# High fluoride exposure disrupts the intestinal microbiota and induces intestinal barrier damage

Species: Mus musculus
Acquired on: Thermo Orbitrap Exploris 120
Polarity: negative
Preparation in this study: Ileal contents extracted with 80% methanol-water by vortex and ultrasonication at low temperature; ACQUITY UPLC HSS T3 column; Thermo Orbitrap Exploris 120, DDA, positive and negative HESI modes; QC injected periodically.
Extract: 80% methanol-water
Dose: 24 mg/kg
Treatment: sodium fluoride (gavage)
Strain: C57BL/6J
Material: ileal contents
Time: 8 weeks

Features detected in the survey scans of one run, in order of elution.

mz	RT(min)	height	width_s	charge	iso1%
892.6114	6.67	8.6e5	3	1	59
875.5903	6.67	8.2e5	2	1	61
545.1995	6.67	8.1e5	3	1	41
692.4557	6.67	4.2e5	3	1	54
754.5979	6.68	9.1e5	3	1	56
562.2026	6.68	6.5e5	3	1	41
494.2878	6.68	2.9e6	3	1	29
441.3113	6.68	6.1e5	3	1	35
613.2336	6.68	5.1e5	3	-	-
427.2149	6.69	1.3e6	4	1	39
244.8482	6.69	5.9e5	35	-	-
422.1312	6.69	8.1e5	2	1	35
100.9289	6.69	7.6e5	6	-	-
616.2054	6.69	6.7e5	3	-	-
591.2657	6.69	5.9e5	10	-	-
313.8357	6.69	5.0e5	4	-	-
464.0733	6.70	1.1e6	2	1	23
303.2324	6.70	8.1e5	3	1	21
618.2025	6.70	5.8e5	3	1	48
702.4391	6.70	4.3e5	5	-	-
451.1625	6.71	4.6e5	3	-	-
428.2926	6.72	2.2e6	3	1	32
427.3782	6.72	7.3e5	5	-	-
460.3033	6.72	5.7e5	3	1	29
510.2521	6.72	5.3e5	2	1	34
455.3117	6.73	8.3e5	2	1	25
553.1577	6.73	6.8e5	2	1	28
528.2178	6.73	3.9e5	2	-	-
433.2618	6.73	5.9e5	7	-	-
86.5082	6.74	4.3e5	1	-	-
878.4921	6.77	1.8e6	3	1	60
407.2644	6.77	6.2e5	2	1	30
850.4973	6.78	3.5e6	4	1	52
795.5572	6.78	4.3e5	4	1	58
862.5827	6.78	3.9e5	8	-	-
554.3357	6.79	1.1e6	3	1	46
390.9169	6.79	3.9e5	1	-	-
440.0734	6.80	1.2e6	4	-	-
442.0708	6.80	1.1e6	4	-	-
861.5793	6.80	8.0e5	5	-	-
429.1733	6.80	7.5e5	3	1	45
590.4925	6.80	7.2e5	1	-	-
690.5799	6.80	5.3e5	1	-	-
702.4396	6.80	5.0e5	2	-	-
620.4811	6.80	5.0e5	1	-	-
673.3763	6.80	4.8e5	2	-	-
673.4528	6.80	4.5e5	2	-	-
798.5528	6.80	4.2e5	2	-	-
846.5542	6.80	2.2e6	6	-	-
100.9290	6.80	1.4e6	3	-	-
133.9233	6.80	1.4e6	7	-	-
572.4808	6.80	1.4e6	1	-	-
100.9368	6.80	1.2e6	1	-	-
720.4505	6.80	1.1e6	1	1	43
619.4207	6.80	1.0e6	7	-	-
638.4907	6.80	1.0e6	1	1	56
655.4420	6.80	6.5e5	1	-	-
400.1281	6.80	5.3e5	3	-	-
427.2153	6.80	4.7e5	5	-	-
717.6003	6.80	4.0e5	1	-	-
571.2570	6.81	3.4e6	2	1	48
100.9373	6.81	1.7e6	7	1	14
642.3949	6.81	1.3e6	3	-	-
567.2528	6.81	8.5e5	2	1	51
835.6334	6.81	5.7e5	7	-	-
467.3284	6.81	1.9e6	2	1	39
128.9282	6.81	1.5e6	8	-	-
402.2310	6.81	1.2e6	3	1	25
499.2720	6.81	8.8e5	3	1	35
459.3313	6.81	8.2e5	2	1	31
490.3566	6.81	7.5e5	3	-	-
86.6197	6.81	7.5e5	3	-	-
497.2924	6.81	7.1e5	6	-	-
549.5246	6.81	6.8e5	5	-	-
531.3145	6.81	6.4e5	5	-	-
769.6387	6.81	5.7e5	3	-	-
714.6240	6.81	5.4e5	3	-	-
511.3065	6.81	5.2e5	6	-	-
866.5042	6.81	5.1e5	8	-	-
848.5607	6.81	3.9e5	4	-	-
355.3209	6.81	3.1e6	3	1	31
726.6240	6.81	3.1e6	3	1	43
271.2273	6.81	2.7e6	3	1	19
392.3157	6.81	2.1e6	3	1	36
732.5608	6.81	1.9e6	4	-	-
591.4623	6.81	1.8e6	5	1	50
439.3781	6.81	1.8e6	3	1	31
86.5083	6.81	1.6e6	4	-	-
427.3783	6.81	1.6e6	3	1	23
576.2022	6.81	1.5e6	4	1	37
602.4815	6.81	1.5e6	3	1	52
473.2819	6.81	1.4e6	6	1	37
452.2770	6.81	1.3e6	3	1	33
485.3264	6.81	1.3e6	3	1	35
493.2941	6.81	1.2e6	3	1	31
557.2983	6.81	1.1e6	3	1	46
728.6386	6.81	1.1e6	4	1	50
609.2763	6.81	1.1e6	4	1	62
187.9414	6.81	1.0e6	3	-	-
738.5060	6.81	1.0e6	5	1	48
832.4869	6.81	9.9e5	3	1	51
413.3625	6.81	9.8e5	3	1	33
459.2779	6.81	9.3e5	3	-	-
214.8589	6.81	9.1e5	2	-	-
297.1525	6.81	8.0e5	3	-	-
419.2557	6.81	7.5e5	3	-	-
446.3273	6.81	7.2e5	2	-	-
232.9314	6.81	7.2e5	2	-	-
483.2760	6.81	7.1e5	4	-	-
655.1967	6.81	6.4e5	3	-	-
507.3126	6.81	5.2e5	4	-	-
539.1438	6.81	5.1e5	3	-	-
94.7897	6.81	5.0e5	2	-	-
525.3243	6.81	5.0e5	4	-	-
229.9369	6.81	4.9e5	3	-	-
481.2575	6.81	4.8e5	1	-	-
433.2355	6.81	4.7e5	3	-	-
498.2918	6.81	4.7e5	4	-	-
672.5764	6.81	4.5e5	3	-	-
769.5009	6.81	4.5e5	4	-	-
477.3026	6.81	4.3e5	5	-	-
450.3000	6.81	4.2e5	2	-	-
453.3939	6.81	4.1e5	2	-	-
439.3204	6.81	4.0e5	2	-	-
574.4526	6.82	3.3e6	3	1	30
339.1989	6.82	2.8e6	3	1	25
559.4726	6.82	2.7e6	1	1	40
383.3521	6.82	2.6e6	3	1	22
411.3832	6.82	2.4e6	3	1	31
466.1657	6.82	2.4e6	2	1	26
463.2881	6.82	2.4e6	3	1	28
700.6084	6.82	2.2e6	4	1	56
616.4611	6.82	2.1e6	4	1	46
414.3007	6.82	2.1e6	2	1	25
165.0189	6.82	2.1e6	5	-	-
217.8535	6.82	1.8e6	2	-	-
398.1312	6.82	1.6e6	3	1	37
630.5095	6.82	1.3e6	3	1	44
381.3365	6.82	1.3e6	3	1	28
630.4760	6.82	1.2e6	3	1	26
614.5353	6.82	1.1e6	3	1	52
616.2050	6.82	1.1e6	4	1	46
479.2770	6.82	1.0e6	3	1	30
479.0822	6.82	1.0e6	1	1	38
311.2011	6.82	9.9e5	3	-	-
602.4454	6.82	9.6e5	4	1	38
325.2380	6.82	9.0e5	3	-	-
736.5181	6.82	7.4e5	6	-	-
468.3028	6.82	6.4e5	2	-	-
409.2356	6.82	6.3e5	2	-	-
474.3618	6.82	5.6e5	4	-	-
554.4775	6.82	5.4e5	2	-	-
479.3377	6.82	5.2e5	2	-	-
505.4253	6.82	5.0e5	1	-	-
461.2730	6.82	4.7e5	4	-	-
505.2828	6.82	4.3e5	4	-	-
283.2638	6.82	4.1e5	2	-	-
569.4777	6.82	4.0e5	5	-	-
194.9055	6.82	1.7e6	3	-	-
890.6909	6.82	1.4e6	7	-	-
187.0469	6.82	1.3e6	4	-	-
847.5579	6.82	1.1e6	6	-	-
479.3187	6.82	9.4e5	4	1	50
643.3979	6.82	6.8e5	3	-	-
218.8520	6.82	6.5e5	2	-	-
293.1759	6.82	6.1e5	3	-	-
427.1613	6.82	6.0e5	3	-	-
144.0412	6.82	5.7e5	4	-	-
83.9311	6.82	5.7e5	4	-	-
620.4248	6.82	4.6e5	7	-	-
865.5009	6.83	1.0e6	6	-	-
733.5644	6.83	9.2e5	3	-	-
768.6339	6.83	8.1e5	4	-	-
628.5509	6.83	6.9e5	4	-	-
84.9386	6.83	5.6e5	8	-	-
269.2117	6.83	4.8e5	2	-	-
396.3113	6.83	4.6e5	1	-	-
460.2790	6.83	4.4e5	4	-	-
684.6134	6.83	4.0e5	4	-	-
337.2048	6.83	3.9e5	3	-	-
556.2755	6.83	1.6e6	4	-	-
230.0527	6.83	1.3e6	5	-	-
130.9288	6.83	5.1e5	8	-	-
591.4110	6.83	4.4e5	2	-	-
381.1936	6.84	2.4e6	4	-	-
888.6761	6.84	1.5e6	7	1	45
395.3156	6.84	7.0e5	3	-	-
568.3307	6.84	5.2e5	4	-	-
886.6616	6.84	5.0e5	7	-	-
608.5253	6.84	4.7e5	4	-	-
327.0224	6.84	4.4e5	1	-	-
455.2099	6.84	2.4e6	2	1	27
99.9256	6.84	2.1e6	8	-	-
113.9260	6.84	2.1e6	7	-	-
146.9271	6.84	1.6e6	8	-	-
530.3164	6.84	1.6e6	5	-	-
552.2410	6.84	1.5e6	3	1	51
526.2260	6.84	1.3e6	7	1	42
846.6654	6.84	8.7e5	7	-	-
405.3130	6.84	7.7e5	4	-	-
566.4782	6.84	5.3e5	4	-	-
507.2723	6.84	5.0e5	3	-	-
860.6821	6.84	4.6e5	7	-	-
654.5105	6.84	4.5e5	4	-	-
862.6592	6.84	4.3e5	2	-	-
512.2684	6.84	3.9e5	5	-	-
433.3315	6.85	7.1e5	3	1	40
555.3380	6.85	5.2e5	2	-	-
598.5024	6.85	4.4e5	4	-	-
192.9285	6.85	4.3e5	5	-	-
391.2610	6.85	3.2e6	2	1	25
724.4581	6.85	1.6e6	2	1	53
672.4498	6.85	9.0e5	3	-	-
638.4911	6.85	8.8e5	3	-	-
764.5246	6.85	5.6e5	2	1	49
467.2805	6.85	5.2e5	5	1	47
470.1971	6.85	4.4e5	5	-	-
665.5204	6.85	3.9e5	4	-	-
145.9265	6.86	1.4e6	8	-	-
590.4922	6.86	1.2e6	3	1	44
640.4683	6.86	1.0e6	3	-	-
716.5950	6.86	9.0e5	4	1	56
690.5795	6.86	7.4e5	4	1	43
215.0324	6.86	4.5e5	4	-	-
798.5543	6.86	4.4e5	4	1	65
702.4399	6.86	4.3e5	3	-	-
891.6952	6.86	6.8e5	8	-	-
656.4465	6.86	4.8e5	5	-	-
642.4692	6.86	4.2e5	2	-	-
772.5394	6.86	4.0e5	4	1	64
297.2429	6.87	1.4e6	3	-	-
650.4985	6.87	1.3e6	3	1	44
476.3149	6.87	6.6e5	2	-	-
722.4279	6.87	6.6e5	3	-	-
481.2979	6.87	6.3e5	6	-	-
469.2618	6.87	3.4e6	4	1	39
654.4394	6.87	3.1e6	5	-	-
365.2456	6.87	2.0e6	2	1	23
427.1995	6.87	1.7e6	3	1	19
541.4464	6.87	1.1e6	3	1	36
834.6296	6.87	9.8e5	8	-	-
144.9310	6.87	7.3e5	4	-	-
641.4729	6.87	5.2e5	2	-	-
673.4525	6.87	4.2e5	5	-	-
529.1193	6.88	1.7e6	3	1	45
604.5072	6.88	5.4e5	3	-	-
492.1073	6.88	4.1e5	3	-	-
144.9328	6.88	4.0e5	1	-	-
412.2882	6.88	2.2e6	3	1	31
341.1416	6.88	6.3e5	2	1	27
490.1103	6.88	4.4e5	2	-	-
138.8899	6.88	4.1e5	4	-	-
454.2260	6.88	3.9e5	2	-	-
512.2135	6.88	1.5e6	2	1	33
448.2649	6.88	5.6e5	2	-	-
655.4423	6.89	1.5e6	5	-	-
132.8676	6.89	9.7e5	7	-	-
599.4998	6.89	6.7e5	5	-	-
354.2999	6.89	6.5e5	2	-	-
593.4055	6.89	5.7e5	3	1	39
100.9299	6.89	1.3e6	2	-	-
100.9074	6.90	4.1e5	3	-	-
396.2239	6.91	9.4e5	3	1	30
703.5724	6.91	6.4e5	3	-	-
704.5745	6.91	4.7e5	2	-	-
197.8076	6.92	2.2e6	5	-	-
195.8105	6.92	1.4e6	5	-	-
373.1970	6.92	8.3e5	2	-	-
94.8093	6.92	6.4e5	3	-	-
299.2586	6.92	4.4e5	3	-	-
672.4057	6.92	4.3e5	15	-	-
433.1531	6.92	1.7e6	3	1	42
199.8046	6.92	1.0e6	5	-	-
235.8196	6.92	4.2e5	11	-	-
153.8683	6.93	5.2e5	3	-	-
423.2591	6.93	4.2e5	3	-	-
689.5564	6.93	1.6e6	3	1	49
234.8194	6.95	1.4e6	12	-	-
236.8166	6.96	4.8e5	12	-	-
244.8482	6.97	6.4e5	18	-	-
848.6718	6.97	4.2e5	8	-	-
847.6689	6.99	8.3e5	9	-	-
117.9284	6.99	2.6e6	15	-	-
409.2042	7.00	1.8e6	5	1	34
453.2515	7.00	6.7e5	10	-	-
712.6529	7.01	8.8e5	5	1	32
217.8535	7.01	4.5e5	15	-	-
200.8585	7.01	2.7e6	21	-	-
391.2974	7.01	2.0e6	7	1	27
418.3164	7.01	5.6e5	7	1	42
567.4620	7.02	2.7e6	3	1	51
100.9290	7.02	6.5e5	5	-	-
102.9376	7.02	5.4e5	5	-	-
603.4389	7.02	4.4e5	3	-	-
711.6496	7.02	1.8e6	5	-	-
423.3081	7.02	1.7e6	10	1	28
405.1729	7.02	1.0e6	3	1	34
892.8320	7.02	5.7e5	7	1	65
667.3863	7.02	4.3e5	3	1	54
496.2487	7.03	5.2e5	7	-	-
776.5615	7.03	4.8e5	5	1	65
502.2256	7.04	1.6e6	3	1	40
480.2413	7.04	4.1e5	3	1	32
438.2770	7.04	4.7e5	2	1	32
758.6293	7.04	4.0e5	3	1	54
380.3156	7.04	1.4e6	3	1	28
201.8586	7.04	6.7e5	20	-	-
144.9305	7.05	4.0e5	5	-	-
717.4450	7.05	4.6e5	8	1	33
395.3521	7.06	9.6e5	12	1	31
926.8376	7.06	4.8e5	7	1	68
688.4448	7.07	1.5e6	10	1	55
607.4878	7.07	5.1e5	11	-	-
617.5183	7.07	1.2e6	10	1	27
608.4838	7.07	5.6e5	9	-	-
100.9294	7.08	5.1e5	5	-	-
144.9165	7.08	4.1e5	13	-	-
616.5152	7.09	3.0e6	10	-	-
606.4848	7.09	1.4e6	10	-	-
706.4104	7.09	9.8e5	9	1	49
716.4429	7.09	7.8e5	9	-	-
407.2466	7.10	1.3e6	6	1	30
379.3207	7.10	8.3e5	6	1	35
708.4098	7.11	4.0e5	9	-	-
100.9290	7.12	4.9e5	7	-	-
368.3161	7.12	1.4e6	3	1	23
625.5235	7.12	9.5e5	11	1	30
714.4158	7.12	8.1e5	10	1	56
624.5201	7.14	2.2e6	11	-	-
724.4448	7.14	5.8e5	7	-	-
449.3240	7.15	1.0e6	10	-	-
417.3132	7.15	6.0e5	8	-	-
112.9854	7.16	2.6e6	20	-	-
696.4498	7.16	1.1e6	10	1	55
98.9390	7.18	3.0e6	3	-	-
284.8407	7.18	5.9e5	14	-	-
496.3033	7.18	1.7e6	3	1	28
810.6603	7.18	5.4e5	3	1	56
568.2341	7.18	4.6e5	3	1	38
464.2927	7.19	1.5e6	3	-	-
857.6393	7.19	6.0e5	2	1	65
596.2288	7.19	5.4e5	3	1	43
491.3165	7.19	5.3e5	3	1	18
526.2470	7.19	3.9e5	3	1	27
564.2911	7.19	3.9e5	3	1	27
377.2719	7.20	4.3e5	5	1	29
739.5131	7.20	1.0e6	11	1	49
100.9293	7.20	4.3e5	4	-	-
399.1835	7.22	9.2e5	3	1	33
431.1887	7.25	1.2e6	3	1	34
256.8458	7.26	3.9e5	12	-	-
184.9156	7.27	4.0e5	9	-	-
117.9284	7.28	3.4e6	4	-	-
310.8411	7.28	3.9e5	24	-	-
312.8355	7.29	3.3e6	26	1	25
102.9376	7.29	6.5e5	3	-	-
451.3399	7.29	6.9e5	9	1	31
457.3277	7.29	4.3e5	2	-	-
430.3084	7.29	1.5e6	3	1	28
623.4996	7.29	1.3e6	5	-	-
100.9288	7.29	9.8e5	2	-	-
528.3192	7.29	4.1e5	4	-	-
494.2571	7.30	2.6e6	3	1	32
614.4915	7.30	1.4e6	4	1	45
609.4123	7.30	7.1e5	2	-	-
619.4422	7.30	6.7e5	3	1	51
467.3142	7.30	5.9e5	7	-	-
248.9600	7.30	5.1e5	4	-	-
529.3148	7.30	4.7e5	4	-	-
195.9973	7.30	4.0e5	10	-	-
425.2356	7.30	4.0e5	5	-	-
102.9375	7.30	8.5e5	1	-	-
533.2914	7.30	6.4e5	10	-	-
717.5985	7.30	4.1e5	4	-	-
128.9283	7.31	1.4e6	6	-	-
100.9378	7.31	1.3e6	5	-	-
726.6245	7.31	1.1e6	3	1	54
419.3288	7.31	1.0e6	3	1	31
187.0470	7.31	9.7e5	3	-	-
700.6082	7.31	8.9e5	3	-	-
467.3002	7.31	6.8e5	5	-	-
100.9600	7.31	5.7e5	1	-	-
130.9289	7.31	4.4e5	5	-	-
718.6095	7.31	4.4e5	5	1	64
846.6666	7.31	4.0e5	4	-	-
483.2775	7.31	2.8e6	5	1	41
679.4425	7.31	2.0e6	5	-	-
572.4805	7.31	2.0e6	3	1	39
616.5167	7.31	1.9e6	3	-	-
113.9261	7.31	1.3e6	6	-	-
635.4157	7.31	1.0e6	4	1	46
230.0528	7.31	1.0e6	3	-	-
187.9415	7.31	9.8e5	4	-	-
527.3175	7.31	9.8e5	4	-	-
341.3053	7.31	9.1e5	3	1	35
521.4933	7.31	8.7e5	6	-	-
133.9234	7.31	8.4e5	6	-	-
443.2459	7.31	8.0e5	3	1	27
358.1605	7.31	7.3e5	3	-	-
232.9311	7.31	7.3e5	4	-	-
